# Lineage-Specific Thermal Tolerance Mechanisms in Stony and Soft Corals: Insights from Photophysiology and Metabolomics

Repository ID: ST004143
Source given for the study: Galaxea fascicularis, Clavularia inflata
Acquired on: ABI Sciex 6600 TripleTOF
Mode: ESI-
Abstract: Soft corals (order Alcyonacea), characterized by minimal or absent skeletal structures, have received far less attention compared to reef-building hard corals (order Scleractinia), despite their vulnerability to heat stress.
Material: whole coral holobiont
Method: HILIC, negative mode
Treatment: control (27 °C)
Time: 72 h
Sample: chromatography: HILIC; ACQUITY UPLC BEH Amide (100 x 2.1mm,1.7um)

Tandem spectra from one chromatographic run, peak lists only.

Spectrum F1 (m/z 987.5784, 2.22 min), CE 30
mz=129.013 int=14
mz=750.538 int=100
mz=894.661 int=28
mz=968.678 int=40
mz=968.730 int=79

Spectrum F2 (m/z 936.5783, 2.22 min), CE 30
mz=862.543 int=100
mz=936.580 int=11

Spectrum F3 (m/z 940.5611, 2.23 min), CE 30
mz=143.033 int=8
mz=748.534 int=100
mz=749.500 int=6
mz=749.541 int=12
mz=750.542 int=8
mz=751.554 int=26
mz=752.538 int=6
mz=782.595 int=17
mz=862.529 int=12
mz=862.574 int=7
mz=866.582 int=5
mz=866.609 int=12
mz=866.653 int=14
mz=878.549 int=7

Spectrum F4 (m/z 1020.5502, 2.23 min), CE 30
mz=61.989 int=12
mz=275.208 int=3
mz=301.215 int=5
mz=379.113 int=2
mz=380.133 int=2
mz=397.135 int=5
mz=657.329 int=3
mz=681.353 int=5
mz=682.347 int=2
mz=699.336 int=2
mz=959.595 int=4
mz=960.557 int=3
mz=960.622 int=4
mz=1020.544 int=100

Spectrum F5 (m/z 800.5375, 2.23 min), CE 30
mz=301.214 int=5
mz=726.513 int=4
mz=726.544 int=37
mz=740.536 int=4
mz=750.549 int=100
mz=750.596 int=6
mz=782.517 int=10
mz=788.542 int=5
mz=800.531 int=18

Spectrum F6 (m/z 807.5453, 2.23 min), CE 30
mz=61.989 int=10
mz=303.237 int=15
mz=331.270 int=13
mz=722.521 int=100
mz=733.594 int=14
mz=750.526 int=10
mz=750.563 int=15
mz=755.544 int=10

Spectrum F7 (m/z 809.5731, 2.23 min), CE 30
mz=42.001 int=10
mz=303.231 int=20
mz=331.253 int=10
mz=752.553 int=100
mz=757.572 int=32
mz=807.501 int=22

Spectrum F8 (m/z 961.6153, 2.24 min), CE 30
mz=302.216 int=7
mz=327.238 int=7
mz=722.511 int=33
mz=724.528 int=100
mz=751.524 int=34

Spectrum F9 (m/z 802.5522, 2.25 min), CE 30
mz=303.229 int=5
mz=728.570 int=14
mz=750.540 int=6
mz=752.561 int=100
mz=784.563 int=8
mz=802.562 int=39

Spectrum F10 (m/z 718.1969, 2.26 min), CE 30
mz=301.226 int=100

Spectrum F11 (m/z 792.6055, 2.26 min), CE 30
mz=301.224 int=100
mz=303.231 int=43
mz=329.272 int=90
mz=331.250 int=52
mz=506.364 int=56

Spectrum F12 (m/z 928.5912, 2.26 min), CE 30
mz=748.533 int=100
mz=750.544 int=21

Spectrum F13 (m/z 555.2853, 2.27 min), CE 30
mz=225.006 int=1
mz=555.286 int=100

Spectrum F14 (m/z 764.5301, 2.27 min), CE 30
mz=301.217 int=6
mz=303.232 int=10
mz=317.209 int=6
mz=331.263 int=11
mz=553.523 int=4
mz=555.288 int=100
mz=762.098 int=8

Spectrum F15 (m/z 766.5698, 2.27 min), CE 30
mz=303.232 int=100
mz=317.222 int=9
mz=319.226 int=25
mz=331.267 int=6
mz=406.275 int=14
mz=467.371 int=15
mz=480.324 int=23
mz=692.467 int=41
mz=716.512 int=9
mz=748.501 int=19
mz=764.532 int=41
mz=764.570 int=34

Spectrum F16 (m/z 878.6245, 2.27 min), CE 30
mz=804.590 int=100
mz=878.618 int=5

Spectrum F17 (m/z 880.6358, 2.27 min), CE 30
mz=806.608 int=100
mz=880.636 int=14

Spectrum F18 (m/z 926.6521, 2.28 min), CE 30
mz=141.057 int=16
mz=303.245 int=7
mz=722.525 int=27
mz=746.500 int=35
mz=746.521 int=27
mz=746.589 int=12
mz=748.547 int=13
mz=751.540 int=6
mz=752.555 int=100
mz=820.602 int=22
mz=852.664 int=23
mz=908.583 int=6
mz=908.631 int=11
mz=926.640 int=30

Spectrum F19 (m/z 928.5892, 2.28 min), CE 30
mz=748.533 int=100
mz=750.556 int=7
mz=754.585 int=4

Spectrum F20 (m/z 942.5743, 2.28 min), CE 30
mz=722.505 int=4
mz=723.514 int=8
mz=750.542 int=100
mz=751.542 int=20

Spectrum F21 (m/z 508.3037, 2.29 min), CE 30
mz=152.995 int=30
mz=175.024 int=6
mz=224.041 int=7
mz=280.238 int=2
mz=283.262 int=54
mz=283.277 int=21
mz=508.309 int=100

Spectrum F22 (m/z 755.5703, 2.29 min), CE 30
mz=303.235 int=5
mz=304.231 int=11
mz=305.231 int=3
mz=305.246 int=5
mz=306.250 int=4
mz=317.219 int=8
mz=318.208 int=5
mz=436.307 int=4
mz=437.283 int=4
mz=449.323 int=2
mz=737.473 int=6
mz=737.500 int=10
mz=746.517 int=29
mz=755.572 int=100

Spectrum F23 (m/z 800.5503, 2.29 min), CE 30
mz=301.215 int=5
mz=679.484 int=6
mz=726.539 int=86
mz=726.601 int=4
mz=750.524 int=36
mz=750.551 int=100
mz=782.514 int=6
mz=788.535 int=5

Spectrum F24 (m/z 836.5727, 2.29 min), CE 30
mz=466.330 int=32
mz=722.482 int=9
mz=722.521 int=13
mz=723.518 int=13
mz=724.501 int=9
mz=726.578 int=14
mz=750.535 int=23
mz=750.563 int=46
mz=762.489 int=23
mz=762.524 int=48
mz=776.562 int=100
mz=784.641 int=23
mz=786.566 int=19
mz=836.575 int=31

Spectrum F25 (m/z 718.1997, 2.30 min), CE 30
mz=301.227 int=100

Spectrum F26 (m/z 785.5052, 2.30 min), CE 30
mz=284.246 int=5
mz=303.235 int=15
mz=317.207 int=6
mz=327.245 int=4
mz=328.243 int=14
mz=436.288 int=5
mz=722.514 int=100
mz=723.512 int=6
mz=734.532 int=10
mz=767.552 int=14
mz=785.508 int=6

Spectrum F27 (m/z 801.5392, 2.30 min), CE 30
mz=727.542 int=45
mz=751.549 int=100
mz=801.536 int=17

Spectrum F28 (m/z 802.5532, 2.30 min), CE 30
mz=728.537 int=6
mz=728.564 int=15
mz=750.546 int=11
mz=752.561 int=100
mz=802.559 int=11

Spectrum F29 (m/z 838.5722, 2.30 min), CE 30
mz=750.549 int=4
mz=764.534 int=100
mz=778.575 int=6
mz=838.584 int=11

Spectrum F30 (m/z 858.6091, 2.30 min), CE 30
mz=327.231 int=16
mz=739.513 int=5
mz=784.579 int=100
mz=858.604 int=20

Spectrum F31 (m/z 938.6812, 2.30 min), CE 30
mz=143.033 int=9
mz=171.101 int=25
mz=722.515 int=34
mz=746.503 int=13
mz=749.518 int=20
mz=750.548 int=11
mz=752.560 int=100
mz=752.595 int=16
mz=780.605 int=26
mz=782.592 int=11
mz=784.559 int=29
mz=784.588 int=53
mz=858.608 int=14
mz=864.658 int=9

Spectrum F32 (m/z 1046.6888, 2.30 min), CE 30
mz=720.518 int=35
mz=722.510 int=100
mz=722.529 int=14
mz=723.528 int=16

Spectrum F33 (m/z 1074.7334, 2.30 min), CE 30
mz=720.502 int=75
mz=722.510 int=100
mz=724.557 int=5
mz=749.501 int=9
mz=750.526 int=16
mz=750.573 int=5
mz=752.541 int=11
mz=1074.733 int=4

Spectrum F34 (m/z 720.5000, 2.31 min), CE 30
mz=257.227 int=4
mz=301.218 int=36
mz=436.283 int=8
mz=720.502 int=100

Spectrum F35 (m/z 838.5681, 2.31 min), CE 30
mz=752.561 int=41
mz=764.531 int=100
mz=838.573 int=9

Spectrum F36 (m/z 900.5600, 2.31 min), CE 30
mz=301.216 int=5
mz=720.501 int=100
mz=722.506 int=6

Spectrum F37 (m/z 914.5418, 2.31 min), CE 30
mz=722.515 int=100
mz=723.514 int=19
mz=725.533 int=4

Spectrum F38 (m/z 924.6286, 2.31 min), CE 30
mz=141.055 int=9
mz=159.067 int=4
mz=301.216 int=4
mz=720.509 int=4
mz=721.506 int=5
mz=750.545 int=100
mz=752.562 int=20
mz=850.628 int=11
mz=906.603 int=4
mz=924.632 int=13

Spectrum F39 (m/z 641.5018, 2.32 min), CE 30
mz=124.018 int=1
mz=293.251 int=2
mz=521.277 int=1
mz=641.502 int=100

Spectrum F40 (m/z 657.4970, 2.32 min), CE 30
mz=140.012 int=1
mz=655.428 int=1
mz=657.499 int=100

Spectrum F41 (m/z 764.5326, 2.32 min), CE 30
mz=301.213 int=3
mz=303.234 int=3
mz=317.215 int=5
mz=331.261 int=2
mz=464.303 int=3
mz=466.323 int=1
mz=466.336 int=2
mz=480.361 int=1
mz=682.479 int=2
mz=752.566 int=24
mz=764.529 int=100

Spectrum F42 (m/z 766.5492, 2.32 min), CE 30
mz=283.263 int=1
mz=303.233 int=8
mz=317.211 int=2
mz=318.213 int=1
mz=319.229 int=4
mz=347.258 int=1
mz=377.243 int=1
mz=480.335 int=3
mz=692.395 int=1
mz=692.465 int=3
mz=692.485 int=2
mz=764.513 int=3
mz=764.548 int=2
mz=766.539 int=100

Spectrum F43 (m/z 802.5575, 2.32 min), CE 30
mz=728.559 int=93
mz=750.547 int=18
mz=752.561 int=100
mz=802.563 int=18

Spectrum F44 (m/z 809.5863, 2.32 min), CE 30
mz=303.229 int=4
mz=720.505 int=39
mz=728.553 int=9
mz=728.573 int=25
mz=750.522 int=9
mz=752.555 int=100
mz=757.586 int=19
mz=759.551 int=7
mz=791.565 int=22
mz=809.581 int=44

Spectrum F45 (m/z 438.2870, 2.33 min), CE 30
mz=78.959 int=13
mz=196.034 int=9
mz=197.040 int=29
mz=239.235 int=7
mz=240.246 int=32
mz=436.287 int=64
mz=436.315 int=22
mz=438.285 int=100

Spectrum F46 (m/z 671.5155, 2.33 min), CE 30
mz=140.014 int=1
mz=557.239 int=2
mz=567.206 int=2
mz=671.508 int=100

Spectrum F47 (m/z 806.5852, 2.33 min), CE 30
mz=275.202 int=8
mz=405.269 int=13
mz=685.494 int=18
mz=685.528 int=28
mz=724.519 int=16
mz=729.578 int=14
mz=731.576 int=14
mz=732.513 int=8
mz=732.547 int=17
mz=732.579 int=100
mz=744.577 int=29
mz=754.578 int=34
mz=756.585 int=23
mz=806.594 int=20

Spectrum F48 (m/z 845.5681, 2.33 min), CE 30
mz=279.227 int=6
mz=724.494 int=5
mz=725.514 int=9
mz=770.564 int=20
mz=771.565 int=100
mz=783.576 int=5
mz=785.576 int=5
mz=795.575 int=10
mz=813.573 int=15

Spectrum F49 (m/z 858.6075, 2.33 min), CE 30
mz=327.232 int=13
mz=739.518 int=5
mz=764.557 int=6
mz=766.517 int=6
mz=766.545 int=6
mz=780.553 int=5
mz=784.571 int=100
mz=858.598 int=23

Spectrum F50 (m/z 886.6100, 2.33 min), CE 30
mz=331.232 int=15
mz=359.261 int=24
mz=730.551 int=31
mz=739.521 int=21
mz=749.478 int=14
mz=750.510 int=14
mz=750.543 int=19
mz=784.562 int=75
mz=792.584 int=47
mz=794.555 int=45
mz=794.580 int=43
mz=808.583 int=62
mz=812.577 int=100
mz=812.609 int=22

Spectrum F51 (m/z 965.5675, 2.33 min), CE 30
mz=275.209 int=12
mz=379.124 int=42
mz=397.143 int=61
mz=477.366 int=32
mz=629.319 int=100
mz=647.336 int=28
mz=649.322 int=74
mz=655.336 int=74
mz=673.336 int=19
mz=803.564 int=10
mz=875.696 int=21
mz=886.621 int=54
mz=905.508 int=76
mz=965.575 int=56

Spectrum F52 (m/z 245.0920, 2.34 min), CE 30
mz=59.014 int=38
mz=61.991 int=25
mz=87.007 int=7
mz=96.960 int=14
mz=140.012 int=100
mz=155.037 int=18
mz=156.987 int=5

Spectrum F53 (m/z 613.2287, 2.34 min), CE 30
mz=522.189 int=1
mz=526.177 int=1
mz=526.189 int=1
mz=527.254 int=2
mz=537.215 int=10
mz=541.209 int=1
mz=555.281 int=2
mz=581.208 int=9
mz=613.233 int=100

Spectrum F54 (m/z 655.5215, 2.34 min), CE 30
mz=59.015 int=47
mz=102.054 int=36
mz=102.060 int=11
mz=117.016 int=12
mz=140.015 int=18
mz=275.214 int=37
mz=463.305 int=24
mz=464.313 int=100
mz=557.277 int=9

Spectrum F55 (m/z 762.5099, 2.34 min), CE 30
mz=301.214 int=3
mz=315.191 int=3
mz=315.201 int=3
mz=317.210 int=4
mz=327.239 int=3
mz=464.319 int=3
mz=559.475 int=2
mz=680.490 int=6
mz=688.400 int=2
mz=688.440 int=9
mz=688.481 int=1
mz=688.530 int=30
mz=688.587 int=4
mz=762.516 int=100

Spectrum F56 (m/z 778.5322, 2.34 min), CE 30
mz=315.197 int=24
mz=329.260 int=13
mz=331.260 int=69
mz=462.306 int=12
mz=464.316 int=12
mz=704.532 int=21
mz=704.551 int=53
mz=719.489 int=12
mz=726.553 int=25
mz=728.524 int=12
mz=728.564 int=100
mz=760.486 int=69
mz=762.504 int=24
mz=776.076 int=20

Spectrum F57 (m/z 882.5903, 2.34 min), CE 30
mz=766.542 int=4
mz=788.563 int=6
mz=790.519 int=6
mz=790.551 int=4
mz=804.541 int=5
mz=808.630 int=100

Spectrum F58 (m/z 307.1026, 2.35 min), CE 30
mz=59.015 int=100
mz=81.044 int=88
mz=83.052 int=59

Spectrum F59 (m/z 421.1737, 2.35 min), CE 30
mz=59.013 int=100

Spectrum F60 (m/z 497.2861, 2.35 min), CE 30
mz=195.002 int=32
mz=283.272 int=64
mz=479.283 int=100
